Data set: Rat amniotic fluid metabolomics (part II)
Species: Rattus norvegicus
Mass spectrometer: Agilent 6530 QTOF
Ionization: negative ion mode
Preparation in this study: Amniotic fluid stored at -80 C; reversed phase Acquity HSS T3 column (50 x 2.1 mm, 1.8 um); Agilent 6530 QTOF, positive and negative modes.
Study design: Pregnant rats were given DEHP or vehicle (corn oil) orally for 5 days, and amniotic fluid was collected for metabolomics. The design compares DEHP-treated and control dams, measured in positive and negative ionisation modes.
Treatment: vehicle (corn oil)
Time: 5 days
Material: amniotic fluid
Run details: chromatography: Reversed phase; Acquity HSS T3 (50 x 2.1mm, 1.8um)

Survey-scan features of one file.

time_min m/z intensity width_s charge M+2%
22.42 630.330 9.6e2 3 - -
22.43 329.183 2.1e3 4 - -
22.43 309.188 1.7e3 2 - -
22.43 583.370 1.5e3 3 - -
22.43 354.149 1.3e3 4 - -
22.43 279.166 9.6e2 9 - -
22.43 349.241 9.1e2 21 - -
22.44 425.148 5.1e3 4 1 -
22.44 285.161 4.9e3 3 - -
22.44 557.332 4.7e3 2 - -
22.44 477.391 4.3e3 3 - -
22.44 539.359 4.3e3 3 - -
22.44 365.104 4.2e3 4 - -
22.44 538.333 3.7e3 3 - -
22.44 363.176 3.5e3 3 - -
22.44 493.134 3.1e3 3 - -
22.44 367.102 2.8e3 3 1 -
22.44 607.347 2.7e3 4 - -
22.44 348.102 2.6e3 3 - -
22.44 400.160 2.5e3 3 - -
22.44 347.120 2.3e3 4 - -
22.44 355.075 2.3e3 3 - -
22.44 582.357 2.1e3 3 - -
22.44 337.206 1.9e3 4 - -
22.44 443.116 1.7e3 3 - -
22.44 287.159 1.7e3 3 - -
22.44 561.120 1.7e3 3 - -
22.44 431.172 1.7e3 2 - -
22.44 547.309 1.6e3 2 - -
22.44 415.125 1.6e3 4 - -
22.44 455.410 1.6e3 3 - -
22.44 342.150 1.5e3 3 - -
22.44 414.137 1.4e3 3 - -
22.44 372.126 1.4e3 3 - -
22.44 381.137 1.3e3 4 - -
22.44 323.194 1.3e3 3 - -
22.44 675.338 1.3e3 3 - -
22.44 353.073 1.1e3 2 - -
22.44 483.109 1.0e3 4 - -
22.44 349.118 9.7e2 4 - -
